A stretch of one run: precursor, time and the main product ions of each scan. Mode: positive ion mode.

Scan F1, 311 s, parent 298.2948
#mass/charge, relative abundance
283.1676, 0.13
282.2942, 0.15
281.2644, 0.30
280.2612, 1.00
280.1916, 0.18
280.1550, 0.16
262.2562, 0.19
257.2495, 0.13
244.2200, 0.19
239.1677, 0.16
237.1008, 0.17
222.1213, 0.21
209.0811, 0.21
155.1021, 0.15
151.1105, 0.17
135.1202, 0.18
103.9082, 0.18
74.9245, 0.14

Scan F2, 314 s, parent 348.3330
#mass/charge, relative abundance
309.2088, 0.68
306.1474, 0.75
305.2531, 0.67
302.1872, 0.67
302.1491, 0.98
301.1813, 0.79
277.2480, 0.67
276.1432, 0.74
237.9935, 1.00
231.1146, 0.67
228.2163, 0.82
217.1459, 0.82
209.0525, 0.77
183.0705, 0.67
140.9182, 0.72
140.1421, 0.75
137.1381, 0.68
90.0496, 0.72

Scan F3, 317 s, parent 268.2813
#mass/charge, relative abundance
266.7127, 0.14
266.2125, 0.10
266.1767, 0.31
253.2210, 0.28
251.2519, 0.29
250.2538, 0.57
245.1600, 0.44
239.9437, 0.06
238.2545, 1.00
233.2218, 0.48
229.2514, 0.33
208.1468, 0.57
207.1345, 0.40
135.1155, 0.31
121.1078, 0.39
112.9919, 0.48

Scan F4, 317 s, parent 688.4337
#mass/charge, relative abundance
682.0563, 0.74
664.2378, 0.85
644.8851, 0.75
610.9373, 0.80
507.2912, 0.89
411.2159, 0.87
360.2102, 0.85
360.1082, 0.90
337.0558, 0.75
309.1385, 0.74
303.2082, 0.77
282.1603, 1.00
279.7585, 0.79
273.1506, 0.77
246.1831, 0.80
205.1201, 0.74
199.1642, 0.89
173.0910, 0.80

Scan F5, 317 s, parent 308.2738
#mass/charge, relative abundance
306.2828, 0.43
293.1737, 0.51
291.1958, 0.46
289.2106, 1.00
262.1304, 0.55
251.1509, 0.49
250.0609, 0.66
245.0665, 0.43
234.1132, 0.60
209.1189, 0.46
205.9447, 0.44
189.0175, 0.55
179.1121, 0.55
175.1551, 0.57
159.0779, 0.54
151.1104, 0.47
133.0967, 0.44
119.0752, 0.61

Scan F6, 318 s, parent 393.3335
#mass/charge, relative abundance
391.1551, 0.35
380.2390, 0.32
377.2259, 0.35
372.1371, 0.42
355.2851, 0.48
346.1593, 0.35
335.3040, 1.00
333.1980, 0.34
301.3397, 0.37
290.2433, 0.66
282.7523, 0.49
281.2484, 0.33
268.2612, 0.94
218.1026, 0.44
155.9632, 0.39
155.1080, 0.34
122.0601, 0.68
109.0956, 0.37

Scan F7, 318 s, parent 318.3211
#mass/charge, relative abundance
316.2293, 0.63
305.0928, 0.67
303.1839, 0.49
301.1946, 0.64
300.2860, 1.00
282.3007, 0.70
270.2802, 0.57
266.1409, 0.58
263.2431, 0.34
218.1585, 0.70
217.0840, 0.41
213.1319, 0.11
210.1499, 0.22
199.0350, 0.47
156.9963, 0.47
153.8232, 0.68
125.9471, 0.36
105.0697, 0.55

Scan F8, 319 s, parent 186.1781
#mass/charge, relative abundance
184.0841, 0.58
170.0281, 0.22
170.0074, 0.75
165.0950, 1.00
164.1222, 0.77
153.0713, 0.32
145.9300, 0.87
143.9558, 0.72
142.1207, 0.98
129.1113, 0.67
125.9806, 0.77

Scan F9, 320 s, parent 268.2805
#mass/charge, relative abundance
266.1605, 0.67
248.1449, 0.45
236.1119, 0.71
181.8445, 0.74
175.1156, 1.00
164.0789, 0.51
157.0836, 0.84
156.0651, 0.24
145.9445, 0.65
122.0579, 0.88
107.0866, 0.86

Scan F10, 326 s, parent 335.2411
#mass/charge, relative abundance
333.3288, 0.72
333.1944, 0.97
321.2679, 0.61
312.1272, 0.81
297.1538, 0.67
296.1666, 0.65
293.2354, 0.58
286.1426, 0.64
283.1108, 0.65
256.1176, 1.00
241.1076, 0.54
239.0077, 0.84
236.1274, 0.84
212.9811, 0.59
189.0396, 0.57
179.0777, 0.58
150.0702, 0.57
85.1219, 0.77

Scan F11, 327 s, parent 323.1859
#mass/charge, relative abundance
321.2042, 1.00
308.2983, 0.41
307.2206, 0.40
305.1626, 0.41
285.2847, 0.38
281.2052, 0.35
272.2044, 0.45
266.2159, 0.36
265.1292, 0.37
264.9931, 0.39
241.1569, 0.49
221.1850, 0.34
218.1998, 0.38
218.0764, 0.35
193.0832, 0.50
176.0835, 0.44
131.0886, 0.39
107.0496, 0.38

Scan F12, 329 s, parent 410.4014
#mass/charge, relative abundance
408.2269, 0.93
403.1522, 0.89
395.2474, 0.80
377.3187, 0.87
369.2519, 1.00
356.1650, 0.93
341.2817, 0.80
322.2957, 0.83
298.2836, 0.87
293.2112, 0.81
256.0059, 0.81
242.1467, 0.89
225.0821, 0.85
209.1903, 0.81
207.0343, 0.89
197.8940, 0.94
166.8487, 0.87
94.0763, 0.81

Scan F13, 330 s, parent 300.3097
#mass/charge, relative abundance
295.1876, 0.21
285.0257, 0.29
283.2858, 0.26
282.2771, 1.00
268.0828, 0.27
264.2692, 0.34
253.2621, 0.21
252.2794, 0.35
247.1708, 0.21
236.1058, 0.24
230.1321, 0.20
205.1287, 0.24
197.1360, 0.24
189.1626, 0.22
177.0857, 0.24
145.1018, 0.24
137.0307, 0.21
109.1018, 0.23

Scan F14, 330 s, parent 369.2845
#mass/charge, relative abundance
367.2047, 1.00
362.1959, 0.45
351.3401, 0.41
349.1968, 0.42
327.2162, 0.36
321.1642, 0.56
308.9487, 0.47
307.1681, 0.37
295.9198, 0.49
295.1876, 0.41
268.2608, 0.88
263.0107, 0.43
233.1489, 0.45
231.0844, 0.38
205.1173, 0.50
205.0888, 0.38
164.0432, 0.59
129.0684, 0.50

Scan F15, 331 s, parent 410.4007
#mass/charge, relative abundance
393.3512, 0.91
391.2516, 0.93
377.2687, 0.84
375.2018, 0.89
359.2215, 0.96
359.1310, 1.00
349.2545, 0.84
338.3486, 0.84
325.9792, 0.84
321.2999, 0.95
289.1194, 0.84
269.1626, 0.87
225.1270, 0.84
197.1138, 0.78
196.1622, 0.98
193.0169, 0.98
171.1356, 0.85
163.0508, 0.82

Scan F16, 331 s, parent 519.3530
#mass/charge, relative abundance
517.3127, 1.00
517.1946, 0.76
505.3028, 0.62
501.9448, 0.68
494.7520, 0.81
480.5180, 0.59
451.2896, 0.59
443.5316, 0.61
409.6679, 0.61
375.7241, 0.63
372.2411, 0.66
363.2043, 0.61
357.2064, 0.59
347.4048, 0.72
277.1949, 0.65
224.2142, 0.81
199.1733, 0.59
104.1051, 0.67

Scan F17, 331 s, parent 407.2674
#mass/charge, relative abundance
405.2559, 0.31
405.2229, 1.00
405.1796, 0.31
371.2013, 0.27
370.1667, 0.41
369.7151, 0.32
369.3019, 0.26
364.1417, 0.30
348.2139, 0.28
342.1354, 0.29
338.3654, 0.35
330.3125, 0.28
270.1953, 0.30
261.9985, 0.33
257.0484, 0.27
245.0075, 0.25
200.9490, 0.28
109.1040, 0.25

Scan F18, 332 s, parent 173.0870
#mass/charge, relative abundance
158.1230, 0.84
154.9683, 0.91
130.9678, 1.00
130.0629, 0.89
128.9871, 0.93

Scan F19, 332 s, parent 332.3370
#mass/charge, relative abundance
315.3073, 0.31
314.3018, 0.82
297.2953, 0.18
296.2921, 1.00
288.9671, 0.14
280.2316, 0.14
268.1318, 0.15
266.2029, 0.15
240.9870, 0.24
231.0993, 0.15
222.0382, 0.20
215.8076, 0.19
213.9086, 0.17
211.0916, 0.14
177.0117, 0.14
171.0991, 0.15
161.1277, 0.16
95.0847, 0.17

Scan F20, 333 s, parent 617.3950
#mass/charge, relative abundance
615.3675, 0.53
599.3425, 1.00
581.3248, 0.81
536.2508, 0.59
483.2484, 0.57
429.2481, 0.86
416.2356, 0.64
415.2422, 0.70
411.2390, 0.81
403.2444, 0.59
323.2824, 0.52
322.2705, 0.77
319.2342, 0.78
245.1337, 0.80
228.1320, 0.67
227.1296, 0.54
189.1244, 0.58
131.0521, 0.52

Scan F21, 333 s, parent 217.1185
#mass/charge, relative abundance
215.0540, 0.61
212.9782, 0.56
208.2015, 0.69
195.1183, 1.00
195.0766, 0.78
174.9946, 0.64
160.0332, 0.71
156.9166, 0.49
111.0119, 0.75
109.0977, 0.80

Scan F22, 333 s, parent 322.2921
#mass/charge, relative abundance
307.8069, 0.85
307.2590, 0.68
287.1095, 0.87
281.1385, 0.77
263.0884, 0.88
236.1518, 0.87
194.0939, 0.68
188.9164, 0.83
184.1923, 0.85
181.1582, 0.77
178.0511, 0.87
173.0911, 0.87
163.1143, 1.00
153.0936, 0.67
151.1129, 0.65
139.0627, 0.93
137.1287, 0.82
128.0643, 0.62

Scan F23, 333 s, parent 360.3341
#mass/charge, relative abundance
358.2829, 0.94
358.1661, 0.76
324.2066, 0.72
321.1501, 0.63
300.1734, 0.96
295.1468, 1.00
276.3440, 0.69
261.1905, 0.74
259.1554, 0.82
253.2370, 0.76
243.0644, 0.91
241.0117, 0.63
232.0715, 0.67
218.0705, 0.76
209.0495, 0.63
201.1465, 0.74
101.0575, 0.85
93.9471, 0.94

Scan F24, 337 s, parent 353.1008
#mass/charge, relative abundance
351.2728, 0.19
351.1348, 0.23
332.2645, 0.15
331.9635, 0.23
331.1988, 0.15
329.1412, 0.15
317.2315, 0.20
315.1153, 0.18
313.1718, 0.20
312.9323, 0.23
312.1372, 0.18
311.1249, 1.00
283.1672, 0.23
273.1208, 0.29
234.1648, 0.13
196.1062, 0.26
127.0931, 0.22
82.0705, 0.21

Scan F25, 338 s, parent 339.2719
#mass/charge, relative abundance
337.2251, 0.07
337.1962, 0.14
337.1042, 1.00
337.0340, 0.11
322.1458, 0.07
319.7036, 0.08
305.2007, 0.11
305.1103, 0.13
299.1644, 0.07
292.2205, 0.06
281.1694, 0.08
278.1366, 0.11
277.1682, 0.09
273.2329, 0.09
258.1695, 0.06
247.1365, 0.13
193.0859, 0.08
95.0944, 0.09

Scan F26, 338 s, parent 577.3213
#mass/charge, relative abundance
575.3531, 0.20
575.3319, 0.22
559.4280, 0.17
557.4293, 0.24
521.3170, 0.18
405.2088, 0.17
399.3174, 0.18
395.1526, 0.19
387.1313, 0.18
383.2157, 0.17
347.1933, 0.20
313.1199, 0.19
312.1249, 0.67
311.1237, 1.00
227.1980, 0.18
190.1109, 0.22
151.1104, 0.18
127.1134, 0.17

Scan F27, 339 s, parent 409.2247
#mass/charge, relative abundance
407.2406, 0.73
407.2069, 0.63
349.2066, 0.65
321.1826, 0.61
317.2393, 1.00
311.1859, 0.55
308.8557, 0.61
306.1998, 0.73
267.1814, 0.63
260.1017, 0.68
257.0487, 0.74
252.0921, 0.77
224.1966, 0.85
191.1113, 0.55
140.1233, 0.79
134.0722, 0.68
120.9941, 0.74
112.9921, 0.79

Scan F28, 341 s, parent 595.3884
#mass/charge, relative abundance
593.3630, 1.00
593.3282, 0.69
592.8495, 0.67
588.1440, 0.77
585.2806, 0.47
577.3777, 0.47
505.2906, 0.64
479.2675, 0.57
435.2474, 0.46
409.2216, 0.51
404.8251, 0.65
349.1770, 0.49
311.1265, 0.59
291.8435, 0.53
239.1496, 0.54
222.0208, 0.52
210.1151, 0.54
183.1192, 0.49

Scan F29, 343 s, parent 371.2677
#mass/charge, relative abundance
369.2545, 0.72
369.2255, 0.57
369.1873, 0.70
353.1511, 0.76
329.1490, 0.57
318.7260, 0.78
313.2427, 0.69
301.2917, 0.81
278.9937, 0.66
265.2427, 0.52
255.2298, 0.57
255.1821, 1.00
255.0963, 0.73
249.1776, 0.67
205.9677, 0.51
181.8232, 0.63
175.0973, 0.60
111.0835, 0.90

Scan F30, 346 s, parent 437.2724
#mass/charge, relative abundance
435.3296, 0.59
435.2654, 0.93
434.7565, 0.53
434.2379, 0.54
406.1465, 0.48
402.3093, 0.47
388.7224, 0.65
382.3063, 0.47
376.9785, 0.49
369.2097, 0.51
309.1978, 0.77
279.2227, 0.55
234.9237, 0.55
201.1435, 0.51
199.1692, 1.00
155.1416, 0.61
145.1042, 0.51
109.0581, 0.45

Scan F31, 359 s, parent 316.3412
#mass/charge, relative abundance
314.2332, 0.09
300.2873, 0.10
300.1976, 0.08
299.3150, 0.47
298.3098, 1.00
298.2354, 0.10
297.1435, 0.11
296.2968, 0.12
281.2987, 0.10
280.3029, 0.17
277.1916, 0.08
269.2769, 0.09
254.2737, 0.07
221.2353, 0.08
188.1786, 0.11
157.0463, 0.14
151.0934, 0.08
132.9981, 0.13

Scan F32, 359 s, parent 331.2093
#mass/charge, relative abundance
329.1742, 0.68
327.2381, 0.76
326.7343, 0.65
293.2217, 0.51
289.1668, 1.00
289.1330, 0.83
288.1423, 0.76
286.3176, 0.52
277.2082, 0.52
271.2203, 0.63
270.2364, 0.86
269.2084, 0.51
265.2070, 0.67
251.1953, 0.70
251.1070, 0.78
240.9932, 0.59
153.0936, 0.81
111.0416, 0.65

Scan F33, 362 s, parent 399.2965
#mass/charge, relative abundance
378.0966, 0.31
377.0139, 0.26
374.9493, 0.31
357.1467, 1.00
355.1483, 0.36
347.2010, 0.26
346.6635, 0.30
345.1608, 0.33
341.1461, 0.48
339.1311, 0.26
322.0996, 0.28
297.2969, 0.35
296.2942, 0.27
282.2542, 0.25
277.1586, 0.37
250.8769, 0.24
188.1023, 0.30
154.9337, 0.25

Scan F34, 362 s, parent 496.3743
#mass/charge, relative abundance
434.1101, 0.73
412.6624, 0.89
380.6821, 0.74
375.1305, 0.76
307.0988, 0.74
303.7251, 0.76
284.9052, 0.94
247.1117, 0.73
237.1714, 0.92
227.1982, 0.81
225.1690, 0.77
223.9701, 0.79
217.1136, 0.81
184.0752, 0.82
167.1087, 1.00
141.0269, 0.92
133.0624, 0.76
124.9969, 0.89

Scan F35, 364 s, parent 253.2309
#mass/charge, relative abundance
235.1651, 0.31
235.1285, 1.00
233.1522, 0.50
233.0793, 0.48
231.0148, 0.27
220.1386, 0.51
209.1129, 0.37
168.8988, 0.38
167.1524, 0.43
149.8533, 0.05
149.1306, 0.37
141.9418, 0.10
139.9937, 0.27
137.0635, 0.47
134.9977, 0.32
123.1201, 0.43

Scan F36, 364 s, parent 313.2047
#mass/charge, relative abundance
311.1892, 0.33
298.3088, 0.89
298.2802, 0.30
295.2188, 0.70
294.2860, 0.41
268.1059, 0.67
266.1316, 0.63
260.2234, 0.75
255.2230, 0.67
212.1137, 1.00
194.0025, 0.78
192.1084, 0.67
171.0992, 0.80
160.9459, 0.61
149.0650, 0.97
147.0792, 0.72
121.0685, 0.59
105.0392, 0.73

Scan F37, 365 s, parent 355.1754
#mass/charge, relative abundance
339.3487, 0.36
338.3426, 1.00
335.7386, 0.35
331.1959, 0.37
326.1736, 0.39
323.1900, 0.36
321.2823, 0.32
314.1770, 0.37
313.1882, 0.40
286.1528, 0.31
278.1037, 0.37
245.2289, 0.32
227.1053, 0.34
220.2039, 0.32
207.0174, 0.32
159.9200, 0.34
130.0721, 0.33
125.9428, 0.32

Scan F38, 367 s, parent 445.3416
#mass/charge, relative abundance
421.2039, 0.57
405.2050, 0.59
401.0653, 0.59
398.1413, 0.63
391.3562, 0.76
389.1624, 0.68
388.1227, 0.81
387.2332, 0.62
387.1432, 0.59
336.2016, 0.84
333.2124, 0.59
295.3485, 0.65
250.1208, 0.60
249.1461, 0.72
174.1190, 0.91
136.8561, 0.84
133.0692, 1.00
120.1069, 0.91

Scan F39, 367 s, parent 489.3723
#mass/charge, relative abundance
487.3406, 0.88
473.3814, 0.74
435.3464, 0.88
434.1430, 0.88
425.1791, 0.77
355.1519, 0.77
339.2665, 0.86
329.2464, 0.74
285.0763, 0.88
273.1409, 0.96
265.1389, 0.79
259.1682, 1.00
211.1292, 0.98
185.1361, 0.81
158.9851, 0.74
145.1043, 0.79
139.1237, 0.91
95.0459, 0.75

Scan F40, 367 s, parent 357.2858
#mass/charge, relative abundance
355.2381, 0.22
355.1501, 1.00
339.2885, 0.21
338.3332, 0.22
326.6731, 0.23
321.2321, 0.23
315.1652, 0.27
314.3179, 0.21
296.1528, 0.27
287.0387, 0.26
273.2034, 0.25
238.0853, 0.26
219.0650, 0.20
163.0728, 0.38
151.1129, 0.28
135.1225, 0.23
135.0462, 0.21
135.0046, 0.22

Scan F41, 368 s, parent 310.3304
#mass/charge, relative abundance
308.1977, 0.73
292.2001, 0.80
280.3048, 0.65
257.0898, 0.71
249.1837, 0.63
246.9613, 0.80
245.2006, 0.75
241.1043, 0.71
237.2203, 0.92
229.1611, 1.00
213.0565, 0.69
211.7745, 0.86
211.0684, 0.80
208.1268, 0.90
201.9545, 0.67
189.1736, 0.69
177.1308, 0.82
140.9937, 0.75

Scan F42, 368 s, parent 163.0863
#mass/charge, relative abundance
161.1024, 0.64
161.0721, 0.60
150.0432, 0.74
147.9251, 0.60
147.8597, 0.22
146.0945, 0.78
146.0870, 0.50
146.0810, 0.66
137.0937, 0.88
136.8328, 0.60
131.0612, 0.82
123.0428, 1.00
122.0580, 0.80
105.0330, 0.74

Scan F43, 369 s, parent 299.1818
#mass/charge, relative abundance
293.0822, 0.75
284.2708, 0.60
282.2778, 0.58
259.1845, 0.89
257.2466, 0.77
250.8361, 0.54
243.0895, 0.46
237.1042, 0.42
231.0905, 0.40
225.2557, 0.77
219.1477, 0.87
194.1745, 0.69
187.1374, 0.87
185.7786, 0.79
159.1107, 0.75
149.1356, 1.00
135.9173, 0.79
123.1158, 0.94

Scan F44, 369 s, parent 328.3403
#mass/charge, relative abundance
326.3213, 0.13
311.3099, 0.38
310.3089, 1.00
309.2475, 0.14
292.2952, 0.14
281.3169, 0.17
281.1488, 0.17
280.3002, 0.25
269.9046, 0.14
248.2393, 0.14
247.0680, 0.14
239.2424, 0.16
236.0022, 0.14
185.1038, 0.15
183.0975, 0.13
155.1444, 0.13
151.1155, 0.20
143.1097, 0.13

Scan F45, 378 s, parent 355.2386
#mass/charge, relative abundance
353.3574, 1.00
353.3043, 0.33
353.2264, 0.23
353.1927, 0.37
353.1516, 0.23
338.3376, 0.29
335.3334, 0.22
335.2970, 0.36
331.3040, 0.24
321.3092, 0.33
317.2175, 0.26
309.2574, 0.32
275.2523, 0.29
248.1291, 0.40
247.0175, 0.22
203.1922, 0.35
187.0240, 0.30
107.0699, 0.49

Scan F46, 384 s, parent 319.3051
#mass/charge, relative abundance
317.1988, 0.36
307.1573, 0.42
298.7505, 0.09
263.2429, 0.65
235.1585, 0.35
226.9548, 0.35
213.2218, 0.42
151.0952, 1.00
133.0816, 0.58

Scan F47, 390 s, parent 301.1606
#mass/charge, relative abundance
285.2414, 1.00
281.2123, 0.47
260.2590, 0.40
258.8963, 0.52
257.8503, 0.36
248.2363, 0.69
243.2231, 0.64
243.1113, 0.69
241.1078, 0.52
237.2851, 0.49
214.1942, 0.71
212.0849, 0.64
209.1793, 0.60
182.1241, 0.69
181.1558, 0.60
179.1418, 0.65
122.8444, 0.33
115.0747, 0.44

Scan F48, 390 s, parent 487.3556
#mass/charge, relative abundance
485.7925, 0.32
485.2780, 0.44
484.9262, 0.18
480.4271, 0.17
467.3138, 0.16
453.3685, 0.16
435.2142, 0.15
414.8610, 0.18
408.3420, 0.39
407.3359, 1.00
348.0622, 0.15
293.1403, 0.18
266.9571, 0.18
255.1049, 0.19
245.2260, 0.16
239.1479, 0.23
149.0263, 0.16
124.0871, 0.18

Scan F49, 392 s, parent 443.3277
#mass/charge, relative abundance
441.8194, 0.24
441.7664, 1.00
441.3232, 0.32
441.2627, 0.99
440.3649, 0.15
387.3205, 0.16
387.1788, 0.15
381.3155, 0.17
364.3136, 0.39
363.3109, 0.15
297.1266, 0.18
258.1730, 0.25
241.8314, 0.16
233.1918, 0.19
217.1049, 0.21
199.0859, 0.23
183.1029, 0.16
129.9859, 0.15

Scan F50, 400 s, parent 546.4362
#mass/charge, relative abundance
530.3724, 0.21
529.3701, 1.00
524.2890, 0.20
495.2781, 0.20
451.7245, 0.20
403.2295, 0.26
398.3670, 0.32
393.1884, 0.19
389.2364, 0.22
334.1898, 0.22
295.6902, 0.20
221.1393, 0.26
221.1207, 0.20
207.7878, 0.23
189.1624, 0.21
174.0767, 0.20
166.0911, 0.19
159.1128, 0.19

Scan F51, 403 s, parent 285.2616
#mass/charge, relative abundance
283.1946, 0.83
283.1510, 0.67
266.2680, 0.56
265.2493, 0.80
247.2400, 0.85
240.1475, 0.80
231.1404, 1.00
229.2155, 0.87
223.0775, 0.93
222.1351, 0.83
178.9499, 0.87
167.1113, 0.81
163.1476, 0.83
160.1290, 0.74
135.1180, 0.91
126.1304, 0.87
101.0616, 0.76
97.1097, 0.81

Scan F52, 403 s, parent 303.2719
#mass/charge, relative abundance
286.2514, 0.56
285.2434, 1.00
281.7697, 0.44
231.1449, 0.41
230.0358, 0.41
229.2169, 0.44
222.1392, 0.53
214.1241, 0.48
211.2020, 0.77
151.1497, 0.49
137.1300, 0.47
127.1068, 0.46
123.1151, 0.56
110.1041, 0.46
109.1020, 0.44
102.0865, 0.47
95.1061, 0.61
95.0848, 0.55

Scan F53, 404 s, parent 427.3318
#mass/charge, relative abundance
425.3246, 0.93
425.2708, 0.82
424.7858, 0.65
424.4001, 0.55
424.2730, 0.60
409.2413, 0.58
408.3480, 0.59
380.2357, 0.84
370.7990, 0.71
369.1950, 0.53
347.2678, 0.55
324.3240, 0.60
311.2990, 1.00
292.1935, 0.54
289.1906, 0.57
228.2524, 0.64
197.1950, 0.77
185.0956, 0.54

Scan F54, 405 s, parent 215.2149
#mass/charge, relative abundance
213.1350, 0.53
199.1334, 0.36
195.0738, 0.55
179.1788, 0.67
177.1652, 0.56
173.1539, 0.67
164.2057, 0.26
162.8221, 0.17
158.0805, 0.64
148.0728, 1.00
131.1045, 0.55
125.0932, 0.65
97.9686, 0.56

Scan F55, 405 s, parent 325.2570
#mass/charge, relative abundance
323.2489, 0.64
312.0426, 0.62
293.2693, 0.56
285.2797, 0.66
282.1220, 0.85
270.9875, 0.64
267.2819, 0.67
265.1468, 1.00
235.7727, 0.73
209.1904, 0.73
201.0759, 0.60
194.0883, 0.58
184.0761, 0.74
160.9382, 0.70
137.0587, 0.75
121.1034, 0.62
115.8529, 0.78
112.0968, 0.59

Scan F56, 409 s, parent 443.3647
#mass/charge, relative abundance
441.3253, 0.83
441.2291, 0.72
410.7843, 1.00
399.2855, 0.72
398.7568, 0.72
388.1696, 0.83
363.3179, 0.83
361.2156, 0.77
344.8314, 0.98
332.3410, 0.85
297.9672, 0.77
275.3324, 0.73
263.2271, 0.75
262.1852, 0.82
243.2102, 0.87
243.1015, 0.73
235.2198, 0.78
188.1021, 0.80

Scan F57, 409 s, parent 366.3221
#mass/charge, relative abundance
364.2631, 0.57
354.7205, 0.69
353.7766, 0.44
351.1649, 0.52
349.2729, 0.72
338.9402, 0.48
330.2798, 0.85
326.9680, 0.44
324.3176, 0.69
323.1288, 0.52
305.2389, 0.46
305.1381, 0.49
263.8441, 1.00
230.9843, 0.70
179.0988, 0.74
169.0513, 0.66
130.9974, 0.46
111.0834, 0.67

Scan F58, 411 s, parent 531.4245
#mass/charge, relative abundance
529.3492, 1.00
529.3154, 0.71
515.3868, 0.71
510.2132, 0.64
493.4155, 0.86
430.2411, 0.71
427.1877, 0.60
359.2324, 0.59
354.1957, 0.63
343.1443, 0.58
314.9458, 0.94
232.1287, 0.66
191.7744, 0.69
188.0985, 0.61
175.0891, 0.73
173.0830, 0.64
133.0874, 0.72
131.0747, 0.57

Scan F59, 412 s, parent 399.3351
#mass/charge, relative abundance
397.1728, 0.67
380.3207, 0.67
367.9568, 0.91
366.3780, 0.71
359.1497, 0.93
339.2527, 0.80
321.0965, 0.73
309.2890, 0.76
300.2043, 0.69
299.1123, 0.89
297.1776, 0.89
286.6880, 0.89
283.2780, 0.67
223.1605, 0.93
212.0642, 1.00
211.1985, 0.91
193.0970, 0.95
157.0886, 0.84

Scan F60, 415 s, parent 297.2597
#mass/charge, relative abundance
295.1776, 0.26
281.2520, 0.40
278.2163, 0.28
277.1021, 0.68
255.9902, 0.28
254.2133, 0.48
245.7557, 0.37
210.1097, 0.37
178.8992, 0.32
168.1418, 0.53
121.1013, 0.37
109.1019, 1.00
97.1018, 0.52

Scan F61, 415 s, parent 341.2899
#mass/charge, relative abundance
339.3582, 0.43
339.3333, 1.00
327.2093, 0.57
322.7105, 0.62
301.2122, 0.36
293.1126, 0.52
293.0036, 0.43
282.2809, 0.41
231.8866, 0.33
229.1792, 0.55
201.0235, 0.44
199.1335, 0.64
196.1136, 0.50
193.1247, 0.44
167.8374, 0.40
159.0052, 0.53
153.1256, 0.31
105.0371, 0.50

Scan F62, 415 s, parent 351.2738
#mass/charge, relative abundance
349.2691, 0.37
349.1730, 1.00
333.1252, 0.30
331.9422, 0.30
331.3550, 0.37
331.2645, 0.45
313.2779, 0.31
312.2375, 0.34
310.2839, 0.50
309.2086, 0.61
293.6785, 0.24
265.0774, 0.37
247.2305, 0.29
222.0056, 0.37
219.1799, 0.30
218.1763, 0.61
142.9382, 0.49
141.1025, 0.23

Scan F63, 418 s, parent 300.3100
#mass/charge, relative abundance
298.3589, 0.62
282.2739, 0.44
267.1646, 1.00
265.1484, 0.38
245.2251, 0.65
244.2291, 0.45
240.0054, 0.58
239.2321, 0.55
229.0405, 0.48
222.2249, 0.50
195.1321, 0.72
162.1295, 0.47
161.1402, 0.70
155.1416, 0.51
152.1494, 0.44
151.1446, 0.42
136.1190, 0.53
111.0834, 0.41

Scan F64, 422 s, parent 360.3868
#mass/charge, relative abundance
358.6815, 0.72
358.3674, 0.83
341.3289, 0.62
340.3626, 0.68
337.6730, 0.65
312.1510, 0.49
312.0631, 0.49
297.2491, 0.65
297.1942, 0.70
295.1940, 0.60
278.7072, 0.62
268.2980, 1.00
251.0899, 0.68
165.0922, 0.55
144.0941, 0.70
125.1530, 0.56
109.1063, 0.62
91.0606, 0.69

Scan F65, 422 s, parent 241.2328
#mass/charge, relative abundance
224.2121, 0.54
223.2047, 1.00
206.1900, 0.23
205.1945, 0.69
198.1457, 0.24
183.0754, 0.23
181.1552, 0.42
153.1203, 0.26
149.1375, 0.55
143.1140, 0.22
139.1399, 0.23
139.1164, 0.27
137.1400, 0.26
135.1149, 0.30
125.0952, 0.52
115.0722, 0.25
112.0806, 0.26
107.0823, 0.22

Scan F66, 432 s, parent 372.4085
#mass/charge, relative abundance
370.2463, 0.24
354.4014, 0.30
354.3701, 1.00
353.2409, 0.21
352.2429, 0.31
345.2153, 0.28
341.2039, 0.23
339.2144, 0.35
327.1870, 0.25
310.2552, 0.22
305.2210, 0.21
295.2590, 0.23
252.1766, 0.26
248.0786, 0.20
203.1068, 0.21
191.0309, 0.28
162.9665, 0.23
98.9597, 0.31

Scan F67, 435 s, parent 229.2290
#mass/charge, relative abundance
227.1534, 1.00
227.1194, 0.79
217.1040, 0.64
208.1434, 0.97
207.9740, 0.85
192.1656, 0.59
191.1792, 0.64
191.1134, 0.83
187.1692, 0.59
185.1247, 0.86
183.0940, 0.90
158.9595, 0.60
151.1149, 0.86
139.1092, 0.76
135.1128, 0.76
131.1223, 0.74
125.1017, 0.71
104.1007, 0.41

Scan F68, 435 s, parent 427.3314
#mass/charge, relative abundance
425.2762, 1.00
425.2475, 0.63
423.2758, 0.77
393.3535, 0.66
383.3724, 0.59
368.2459, 0.71
367.1964, 0.71
358.1574, 0.70
342.2410, 0.66
332.1840, 0.73
325.3281, 0.66
315.2242, 0.76
273.0282, 0.70
271.2587, 0.76
229.1694, 0.61
189.0663, 0.57
142.9401, 0.59
109.8574, 0.66

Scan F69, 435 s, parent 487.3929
#mass/charge, relative abundance
485.1105, 1.00
468.3489, 0.19
423.9803, 0.20
412.2567, 0.19
403.2110, 0.19
401.2114, 0.19
375.7383, 0.23
352.7096, 0.22
333.1806, 0.23
297.1425, 0.19
284.1252, 0.23
275.1831, 0.25
222.1383, 0.23
211.1950, 0.20
193.1572, 0.20
166.0959, 0.26
151.1101, 0.22
95.0475, 0.19

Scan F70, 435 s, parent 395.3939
#mass/charge, relative abundance
393.2943, 0.45
393.2072, 0.47
325.2025, 0.64
319.8735, 0.51
287.2097, 0.46
286.0170, 0.54
283.2303, 0.53
247.2296, 0.51
215.1788, 0.48
185.1626, 0.45
159.1100, 0.49
157.1106, 0.48
146.1028, 1.00
141.0902, 0.51
137.1305, 0.53
133.0946, 0.53
125.1329, 0.45
110.0911, 0.46

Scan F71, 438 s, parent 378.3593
#mass/charge, relative abundance
376.2792, 0.76
357.2622, 0.63
356.2623, 1.00
337.2455, 0.78
316.2007, 0.90
311.1464, 0.58
280.2744, 0.98
266.0401, 0.85
255.9929, 0.68
252.2715, 0.66
247.2488, 0.53
209.0405, 0.78
197.1190, 0.86
191.8791, 0.68
176.9161, 0.83
155.8984, 0.53
124.9328, 0.90
84.9364, 0.61

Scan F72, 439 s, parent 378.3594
#mass/charge, relative abundance
376.6883, 0.64
376.2790, 0.68
372.1251, 0.81
371.4153, 0.62
356.2509, 0.71
352.8296, 0.64
352.1982, 0.70
348.7073, 0.67
348.2652, 0.77
339.1558, 0.62
327.6731, 1.00
326.8739, 0.67
321.3706, 0.68
315.1504, 0.65
312.1757, 0.75
255.9801, 0.78
174.1396, 0.64
132.0790, 0.75

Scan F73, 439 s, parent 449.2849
#mass/charge, relative abundance
431.3019, 0.09
410.3441, 0.10
373.1547, 0.09
370.3344, 0.09
370.2975, 0.50
369.3929, 0.09
369.2979, 1.00
362.1764, 0.12
335.2419, 0.09
335.1836, 0.11
311.3394, 0.14
292.1893, 0.10
256.8692, 0.09
254.8256, 0.12
237.1831, 0.11
194.1573, 0.09
177.0907, 0.09
121.0441, 0.10

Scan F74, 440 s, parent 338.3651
#mass/charge, relative abundance
336.1861, 0.50
323.2711, 0.62
322.2807, 0.49
321.3489, 0.46
321.3133, 1.00
303.3194, 0.52
279.1591, 0.51
249.9659, 0.52
247.2391, 0.50
243.7406, 0.50
223.2045, 0.50
219.2117, 0.49
211.0564, 0.41
185.1275, 0.55
155.1859, 0.49
142.0184, 0.49
128.1045, 0.53
125.1374, 0.50

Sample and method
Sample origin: Homo sapiens
Mass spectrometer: maXis
Sample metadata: method: electrospray ionization (positive), C18 reverse phase, maXis Impact; material: skin swab; extract: ethanol-water (1:1); clinical group: healthy
Study: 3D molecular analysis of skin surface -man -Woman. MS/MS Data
